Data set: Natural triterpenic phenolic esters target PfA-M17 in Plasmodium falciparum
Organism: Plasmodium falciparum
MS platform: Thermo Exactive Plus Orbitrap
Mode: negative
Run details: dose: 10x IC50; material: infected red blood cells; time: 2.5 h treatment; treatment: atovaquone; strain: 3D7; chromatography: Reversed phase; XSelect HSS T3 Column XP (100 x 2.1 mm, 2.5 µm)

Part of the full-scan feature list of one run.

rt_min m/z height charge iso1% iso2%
11.54 277.128 6.1e5 1 13 -
11.56 209.058 2.4e6 1 9 34
11.56 208.074 5.1e5 - - -
11.65 237.090 5.7e5 1 10 -
11.66 158.024 1.8e6 - - -
11.66 339.038 1.7e6 1 9 5
11.66 174.956 5.1e5 - - -
11.67 200.165 3.1e6 - - -
11.73 159.065 2.7e6 1 8 -
11.73 241.068 4.3e5 1 11 -
11.75 129.055 3.0e6 1 7 -
11.76 389.301 3.8e5 - - -
11.77 211.058 4.3e5 - - -
11.79 218.102 1.9e6 1 9 -
11.79 114.092 1.1e6 - - -
11.82 173.100 5.1e5 - - -
11.83 122.024 7.2e5 - - -
11.85 116.928 2.5e6 - - -
11.87 200.165 4.2e6 - - -
11.87 130.944 2.0e6 - - -
11.87 352.157 5.9e5 1 13 -
11.87 160.935 5.0e5 - - -
11.89 346.054 3.0e6 1 12 -
11.89 116.928 2.3e6 - - -
11.89 174.898 2.2e6 - - -
11.89 209.058 1.7e6 - - -
11.90 172.900 2.2e6 - - -
11.90 197.079 1.8e6 - - -
11.92 199.000 4.6e5 - - -
11.96 245.033 3.8e5 - - -
12.01 261.133 4.2e6 1 13 -
12.01 251.050 1.4e6 1 10 -
12.01 209.040 5.1e5 - - -
12.05 171.066 5.4e5 1 10 -
12.09 246.133 3.9e5 1 14 -
12.10 260.149 1.4e6 1 13 -
12.10 488.234 7.5e5 1 21 -
12.12 343.040 4.5e5 - - -
12.13 294.254 8.9e5 1 18 -
12.15 276.217 7.0e5 1 16 -
12.16 181.071 5.5e5 - - -
12.17 141.055 9.9e5 1 9 -
12.17 174.113 9.1e5 1 10 -
12.17 198.082 4.7e5 - - -
12.17 185.021 4.3e5 - - -
12.18 279.081 7.3e5 - - -
12.19 121.029 8.9e5 1 8 -
12.19 247.173 5.2e5 - - -
12.20 259.021 6.4e5 1 8 -
12.25 185.006 1.2e6 1 5 -
12.25 213.037 1.1e6 1 9 -
12.25 207.014 5.2e5 - - -
12.25 228.995 4.6e5 - - -
12.26 124.985 4.9e5 - - -
12.27 248.032 1.0e6 - - -
12.30 117.019 2.3e6 - - -
12.32 200.165 3.7e6 - - -
12.32 246.170 3.7e6 - - -
12.32 289.212 2.6e6 - - -
12.32 229.191 2.2e6 1 14 -
12.32 234.133 2.2e6 - - -
12.32 114.092 1.1e6 - - -
12.33 199.021 1.7e6 - - -
12.33 262.165 1.2e6 1 14 -
12.36 199.021 2.3e6 1 7 -
12.37 227.053 1.2e6 1 8 -
12.37 257.027 5.1e5 1 11 -
12.38 221.003 4.2e5 - - -
12.41 332.145 7.2e5 1 18 -
12.44 200.165 3.8e6 - - -
12.44 131.071 3.9e5 - - -
12.45 372.140 6.6e5 1 18 -
12.45 343.259 5.5e5 1 22 -
12.46 219.086 1.0e6 - - -
12.46 317.243 7.4e5 - - -
12.48 212.128 8.0e5 1 13 -
12.51 173.100 6.0e5 - - -
12.53 149.062 7.0e5 - - -
12.53 345.274 4.6e5 - - -
12.54 263.149 1.3e6 1 13 -
12.54 161.081 4.9e5 - - -
12.54 285.253 3.8e5 1 17 -
12.55 235.117 1.1e6 - - -
12.56 245.138 8.3e5 1 13 -
12.56 247.117 4.3e5 - - -
12.59 217.107 1.4e6 - - -
12.65 226.144 1.2e6 - - -
12.68 244.190 3.5e6 - - -
12.68 230.175 2.9e6 - - -
12.68 483.182 1.4e6 1 22 -
12.68 158.081 5.6e5 - - -
12.69 247.056 1.4e6 1 9 -
12.69 182.045 7.3e5 1 9 -
12.70 138.055 1.5e6 1 8 -
12.73 285.217 5.3e5 1 19 -
12.74 345.238 4.2e5 1 22 -
12.76 215.184 2.6e6 - - -
12.76 275.087 1.9e6 1 12 -
12.76 300.217 5.7e5 - - -
12.76 245.194 5.3e5 - - -
12.77 270.170 7.8e5 - - -
12.78 261.071 1.3e6 1 10 -
12.78 303.191 5.5e5 1 18 -
12.78 284.222 4.3e5 1 21 -
12.79 200.165 2.0e6 - - -
12.79 240.159 1.2e6 1 15 -
12.79 344.243 7.3e5 1 22 -
12.79 186.113 4.7e5 - - -
12.79 247.129 4.2e5 - - -
12.79 171.065 4.2e5 - - -
12.80 156.102 1.4e6 - - -
12.80 143.071 7.6e5 1 8 -
12.80 273.094 4.4e5 - - -
12.81 245.113 3.8e5 - - -
12.81 191.096 5.5e5 - - -
12.82 290.160 5.1e5 - - -
12.84 191.095 5.3e5 - - -
12.86 202.107 2.1e6 - - -
12.86 259.209 5.7e5 - - -
12.87 214.108 3.9e5 1 15 -
12.89 247.056 2.1e6 1 9 -
12.90 258.206 3.6e6 - - -
12.90 132.030 3.2e6 - - -
12.90 131.034 2.0e6 - - -
12.90 150.092 4.1e5 - - -
12.91 141.055 1.3e6 1 10 -
12.93 115.040 5.9e5 - - -
12.94 115.003 1.0e6 - - -
12.94 175.098 4.8e5 - - -
12.95 145.086 7.9e5 - - -
12.95 114.019 5.1e5 - - -
12.97 157.025 9.4e5 1 7 -
12.97 117.055 8.4e5 - - -
12.97 374.063 3.8e5 1 20 -
12.98 158.009 2.9e6 1 6 -
12.98 115.003 1.8e6 1 4 -
12.98 176.032 1.6e6 1 7 -
12.98 274.960 4.9e5 - - -
12.99 161.045 4.0e5 - - -
13.00 549.102 7.2e5 1 17 -
13.01 373.060 2.9e6 - - -
13.01 175.031 2.1e6 - - -
13.01 175.038 1.7e6 - - -
13.02 257.038 1.9e6 - - -
13.02 197.017 6.0e5 - - -
13.02 175.099 5.4e5 - - -
13.02 285.069 4.5e5 - - -
13.03 177.076 2.3e6 - - -
13.03 158.118 3.5e6 - - -
13.03 147.066 9.1e5 1 7 -
13.03 359.290 5.5e5 - - -
13.03 238.084 4.4e5 - - -
13.03 299.269 4.0e5 1 18 -
13.04 161.045 8.7e5 - - -
13.06 229.199 2.5e6 - - -
13.06 200.165 1.3e6 - - -
13.07 172.097 3.2e6 - - -
13.07 202.108 2.7e6 1 9 -
13.07 262.128 1.2e6 1 12 -
13.07 157.050 1.1e6 1 8 -
13.08 328.248 1.0e6 1 21 -
13.08 280.131 7.0e5 - - -
13.09 226.144 3.8e6 1 12 -
13.09 218.139 3.6e6 - - -
13.09 230.175 2.4e6 - - -
13.09 147.029 1.4e6 - - -
13.09 290.213 1.2e6 1 15 -
13.09 235.117 7.4e5 - - -
13.09 268.227 4.2e5 - - -
13.10 145.086 2.4e6 - - -
13.10 117.055 1.6e6 1 6 -
13.11 159.065 1.9e6 - - -
13.13 115.003 1.7e6 - - -
13.13 633.124 1.1e6 1 21 8
13.15 306.065 9.5e5 2 28 -
13.15 917.217 4.2e5 2 69 -
13.20 244.154 3.3e6 - - -
13.20 232.154 2.4e6 - - -
13.20 275.020 1.1e6 1 9 -
13.21 147.029 2.8e6 - - -
13.21 215.016 5.9e5 1 9 -
13.22 172.097 2.4e6 - - -
13.24 159.065 3.0e6 1 8 -
13.24 145.086 2.9e6 1 9 -
13.24 338.065 2.3e6 1 12 5
13.25 230.175 3.5e6 - - -
13.27 148.032 7.2e5 - - -
13.27 160.024 3.2e6 - - -
13.28 354.060 3.8e6 1 11 5
13.28 154.087 1.1e6 1 10 -
13.28 332.206 5.2e5 1 19 -
13.29 158.118 3.9e6 - - -
13.29 141.016 3.9e6 - - -
13.29 218.139 3.8e6 - - -
13.29 259.129 2.0e6 1 11 -
13.29 219.086 7.8e5 - - -
13.29 376.042 3.8e5 - - -
13.30 172.097 3.2e6 - - -
13.31 304.175 2.0e6 - - -
13.32 173.045 3.8e5 - - -
13.34 131.034 5.7e5 - - -
13.35 158.118 3.9e6 - - -
13.35 242.211 3.1e6 - - -
13.35 156.102 2.4e6 1 10 -
13.35 227.176 1.5e6 1 13 -
13.35 197.078 1.4e6 - - -
13.35 268.191 7.5e5 - - -
13.35 228.159 7.4e5 - - -
13.35 206.118 5.1e5 1 13 -
13.35 219.123 3.8e5 - - -
13.36 218.139 3.9e6 - - -
13.36 284.258 2.2e6 1 20 -
13.36 320.235 9.8e5 1 19 30
13.36 219.086 8.2e5 - - -
13.36 112.985 6.4e5 - - -
13.36 284.222 4.0e5 1 19 -
13.36 251.050 3.9e5 - - -
13.37 135.011 5.7e5 - - -
13.37 230.139 4.0e5 - - -
13.38 372.310 1.3e6 1 25 -
13.39 275.168 5.3e5 - - -
13.39 243.215 4.9e5 - - -
13.41 174.040 8.6e5 - - -
13.41 191.095 5.7e5 - - -
13.42 129.019 3.2e6 1 6 -
13.42 256.191 1.4e6 1 15 -
13.42 288.180 1.0e6 - - -
13.42 191.087 8.8e5 - - -
13.42 178.123 5.4e5 - - -
13.43 275.087 3.0e6 1 11 -
13.44 190.054 1.2e6 - - -
13.46 245.077 1.5e6 1 11 -
13.46 187.097 1.4e6 1 10 -
13.46 272.222 5.5e5 - - -
13.46 243.061 4.0e5 - - -
13.47 188.056 2.2e6 1 8 -
13.47 231.061 2.0e6 1 9 -
13.47 149.008 5.0e5 - - -
13.48 141.016 3.8e6 - - -
13.48 274.165 3.6e6 - - -
13.48 231.178 7.5e5 - - -
13.48 273.094 4.8e5 - - -
13.51 131.071 1.3e6 1 6 -
13.51 302.196 6.8e5 1 19 -
13.51 331.222 3.8e5 1 18 -
13.51 299.233 9.6e5 - - -
13.51 143.034 5.7e5 - - -
13.52 157.086 7.0e5 - - -
13.52 163.024 6.7e5 - - -
13.53 289.164 2.3e6 1 16 -
13.53 286.165 9.0e5 - - -
13.53 214.144 8.2e5 - - -
13.53 185.081 5.1e5 - - -
13.53 317.195 4.0e5 1 20 -
13.54 128.017 8.7e5 - - -
13.54 210.149 7.9e5 1 14 -
13.54 129.055 6.8e5 - - -
13.54 243.123 6.2e5 1 15 -
13.54 162.084 4.7e5 - - -
13.56 158.081 8.0e5 1 8 -
13.56 292.175 7.3e5 - - -
13.56 376.134 6.6e5 1 20 -
13.57 227.212 5.0e5 1 16 -
13.59 161.045 9.3e5 - - -
13.59 604.067 7.2e5 1 17 -
13.59 587.027 4.6e5 1 19 -
13.60 218.066 4.1e5 - - -
13.61 287.233 4.0e5 - - -
13.62 373.269 5.6e5 - - -
13.62 144.102 4.0e5 - - -
13.63 141.016 3.2e6 - - -
13.63 285.217 2.5e6 1 17 -
13.64 606.072 3.2e6 1 19 5
13.64 199.006 5.8e5 - - -
13.65 321.194 8.4e5 - - -
13.65 245.077 7.7e5 1 10 -
13.65 219.086 6.5e5 - - -
13.65 175.060 4.6e5 - - -
13.66 145.050 2.2e6 1 8 -
13.66 275.149 5.0e5 - - -
13.67 272.149 4.4e5 1 15 -
13.68 142.087 1.1e6 - - -
13.68 282.206 5.5e5 1 20 -
13.69 528.265 2.7e6 1 25 4
13.69 260.149 1.5e6 1 13 -
13.69 212.128 1.1e6 - - -
13.69 172.134 1.1e6 - - -
13.69 155.071 9.6e5 - - -
13.69 174.113 7.8e5 - - -
13.69 182.118 6.6e5 1 11 -
13.69 127.076 6.1e5 - - -
13.69 314.232 5.9e5 1 20 -
13.69 402.009 4.1e5 - - -
13.69 341.243 4.0e5 - - -
13.70 218.139 3.8e6 - - -
13.70 275.016 3.1e6 1 9 -
13.70 136.076 1.1e6 - - -
13.71 149.008 1.9e6 1 5 -
13.71 196.938 1.4e6 - - -
13.71 450.979 5.4e5 - - -
13.71 256.959 4.3e5 - - -
13.72 163.024 1.5e6 1 6 -
13.72 268.131 7.9e5 - - -
13.73 175.019 7.5e5 - - -
13.73 174.891 4.6e5 - - -
13.73 704.228 4.3e5 1 25 -
13.73 275.087 4.2e5 1 18 -
13.74 127.585 1.2e6 - - -
13.74 174.939 1.2e6 - - -
13.74 174.972 8.6e5 - - -
13.74 174.948 7.9e5 - - -
13.75 200.952 1.6e6 - - -
13.75 174.892 1.2e6 - - -
13.76 115.003 4.4e5 - - -
13.76 157.948 4.0e5 - - -
13.77 614.864 3.2e6 1 11 -
13.77 357.909 5.1e5 - - -
13.78 127.585 2.2e6 - - -
13.78 358.905 2.0e6 - - -
13.78 200.952 1.7e6 - - -
13.78 827.371 1.1e6 1 16 -
13.78 739.390 1.1e6 - - -
13.78 915.353 1.0e6 1 16 -
13.78 534.868 7.9e5 - - -
13.78 855.402 6.1e5 1 18 -
13.78 651.408 5.8e5 - - -
13.78 138.970 5.5e5 - - -
13.79 703.347 8.5e5 - - -
13.79 791.329 8.0e5 2 99 -
13.79 879.310 4.9e5 2 117 -
13.79 199.956 3.8e5 - - -
13.81 966.790 1.1e6 - - -
13.81 174.980 7.7e5 - - -
13.81 174.627 6.9e5 - - -
13.81 174.988 6.0e5 - - -
13.81 147.029 5.8e5 - - -
13.81 615.365 5.1e5 2 69 -
13.81 214.968 4.3e5 - - -
13.81 174.922 4.0e5 - - -
13.82 536.911 1.9e6 1 6 6
13.82 350.932 1.6e6 - - -
13.82 174.893 1.4e6 - - -
13.82 189.076 8.4e5 1 10 -
13.82 174.933 6.8e5 - - -
13.82 943.383 6.1e5 - - -
13.82 350.740 4.5e5 - - -
13.83 370.977 9.3e5 1 12 -
13.83 185.988 6.9e5 - - -
13.83 160.024 6.8e5 - - -
13.84 175.018 8.0e5 - - -
13.85 174.938 1.1e6 - - -
13.85 136.076 8.2e5 - - -
13.85 174.942 5.8e5 - - -
13.85 133.014 4.8e5 - - -
13.86 129.055 6.6e5 - - -
13.87 174.972 8.1e5 - - -
13.87 514.950 7.6e5 1 12 -
13.87 160.024 4.5e5 - - -
13.87 174.975 3.9e5 - - -
13.88 175.020 7.8e5 - - -
13.88 174.627 4.4e5 - - -
13.89 338.987 1.6e6 1 8 -
13.89 274.980 4.4e5 - - -
13.90 191.019 1.9e6 - - -
13.91 173.081 2.9e6 - - -
13.91 136.076 9.8e5 1 9 -
13.92 550.840 6.9e5 - - -
13.92 264.951 5.9e5 - - -
13.92 202.035 5.3e5 - - -
13.93 174.959 3.9e6 - - -
13.93 232.154 3.1e6 - - -
13.93 374.877 2.5e6 - - -
13.93 228.196 1.7e6 - - -
13.93 186.935 6.7e5 - - -
13.93 204.998 3.9e5 - - -
13.93 131.071 3.6e6 1 6 -
13.93 205.034 1.2e6 1 7 -
13.93 272.923 1.1e6 - - -
13.93 742.065 9.2e5 1 24 -
13.93 401.337 6.4e5 1 26 -
13.94 402.993 7.8e5 1 12 -
13.94 174.941 5.2e5 - - -
13.95 176.959 2.9e6 - - -
13.95 192.022 1.4e6 - - -
13.95 194.926 8.0e5 - - -
13.95 442.015 3.8e5 - - -
13.96 158.118 3.5e6 - - -
13.97 232.045 8.4e5 1 9 -
13.97 174.893 5.9e5 - - -
13.98 268.227 4.1e5 1 19 -
13.99 174.961 9.8e5 - - -
14.00 218.139 3.6e6 - - -
14.00 246.061 2.5e6 - - -
14.00 174.113 5.2e5 - - -
14.01 111.008 2.0e6 - - -
14.01 154.998 1.4e6 1 6 -
14.01 366.982 8.8e5 1 7 -
14.01 624.849 8.2e5 - - -
14.01 140.966 7.6e5 - - -
14.01 196.922 7.2e5 - - -
